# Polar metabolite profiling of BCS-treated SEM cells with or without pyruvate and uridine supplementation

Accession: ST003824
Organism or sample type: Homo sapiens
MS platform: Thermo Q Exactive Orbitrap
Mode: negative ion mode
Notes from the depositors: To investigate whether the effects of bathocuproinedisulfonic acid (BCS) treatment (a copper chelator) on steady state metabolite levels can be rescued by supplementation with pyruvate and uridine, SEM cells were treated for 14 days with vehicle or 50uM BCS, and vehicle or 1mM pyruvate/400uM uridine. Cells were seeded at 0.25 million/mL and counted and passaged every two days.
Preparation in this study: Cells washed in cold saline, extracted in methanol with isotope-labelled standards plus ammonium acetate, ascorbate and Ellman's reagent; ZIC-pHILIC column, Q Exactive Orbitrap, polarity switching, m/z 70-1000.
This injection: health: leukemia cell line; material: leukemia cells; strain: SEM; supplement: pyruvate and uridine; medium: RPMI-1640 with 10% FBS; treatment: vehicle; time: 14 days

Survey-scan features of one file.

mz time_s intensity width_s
387.067 535 1.4e5 7
261.149 535 1.4e5 7
402.049 535 1.2e5 4
354.995 536 1.2e5 10
171.139 537 6.1e5 35
325.184 537 2.5e5 6
391.012 537 2.1e5 4
298.047 537 2.0e5 4
487.200 538 1.1e5 19
419.010 538 8.9e4 19
607.939 538 6.3e4 13
515.231 538 5.3e4 18
182.009 538 1.1e6 24
322.021 538 9.0e5 16
353.993 538 8.7e5 10
437.020 538 7.7e5 6
249.022 538 4.6e5 7
501.216 538 3.0e5 4
426.936 538 3.0e5 6
436.025 538 2.8e5 4
302.035 539 1.2e5 12
499.050 539 1.1e5 10
489.068 539 1.0e5 13
343.042 539 9.6e4 10
117.008 540 9.1e5 6
521.033 540 3.7e5 4
259.986 541 8.8e4 6
438.022 541 5.4e4 38
271.004 541 1.1e6 7
361.047 541 8.8e5 34
234.992 541 5.9e5 12
257.982 541 5.4e5 4
571.001 541 4.4e5 4
83.014 543 9.7e5 46
301.043 543 6.8e5 9
408.005 543 3.7e5 4
393.013 544 1.1e6 16
175.060 544 1.0e6 6
354.064 544 6.2e5 4
456.086 544 6.1e5 16
506.038 545 6.6e4 18
478.068 545 5.4e4 23
72.993 545 6.4e5 6
346.057 545 4.1e5 6
351.103 547 2.4e5 27
386.113 547 7.3e4 31
542.063 547 6.5e4 37
534.075 547 6.1e4 7
254.004 548 6.1e4 18
73.029 548 9.0e5 28
121.029 548 7.9e5 9
306.985 550 9.1e5 9
364.991 550 5.8e5 15
257.981 550 4.9e5 9
570.999 550 4.6e5 10
533.059 550 3.3e5 7
397.965 550 1.5e5 7
539.025 550 1.1e5 6
541.023 550 9.6e4 10
409.042 550 8.7e4 7
359.090 550 7.7e4 7
452.981 550 7.0e4 10
532.061 550 6.9e4 6
535.074 550 4.3e5 31
522.087 550 4.2e5 9
190.036 551 1.0e6 9
272.089 551 6.0e5 15
390.049 551 5.2e5 4
394.017 551 4.4e5 4
351.022 553 2.1e5 15
334.076 553 7.7e5 47
540.053 554 1.3e5 12
154.999 554 5.3e5 10
277.943 554 3.7e5 4
662.103 555 2.0e5 12
333.068 556 4.3e5 4
551.067 556 2.7e5 4
117.008 557 8.4e5 18
95.014 557 6.1e5 6
565.037 557 5.5e5 16
345.058 557 3.2e5 14
131.046 560 1.2e6 10
389.013 560 8.6e5 28
549.057 560 6.7e5 12
170.009 560 6.0e5 22
128.007 560 5.7e5 10
231.062 560 3.1e5 4
572.057 560 2.6e5 6
572.003 560 2.2e5 4
248.973 562 3.1e5 6
571.053 563 2.2e5 19
161.046 563 5.5e5 7
359.090 564 8.4e4 10
339.960 564 8.2e4 15
557.059 564 7.8e4 19
358.996 564 7.4e4 7
152.989 565 8.1e5 111
143.071 565 3.0e5 173
265.019 565 2.2e5 4
321.046 565 2.0e5 15
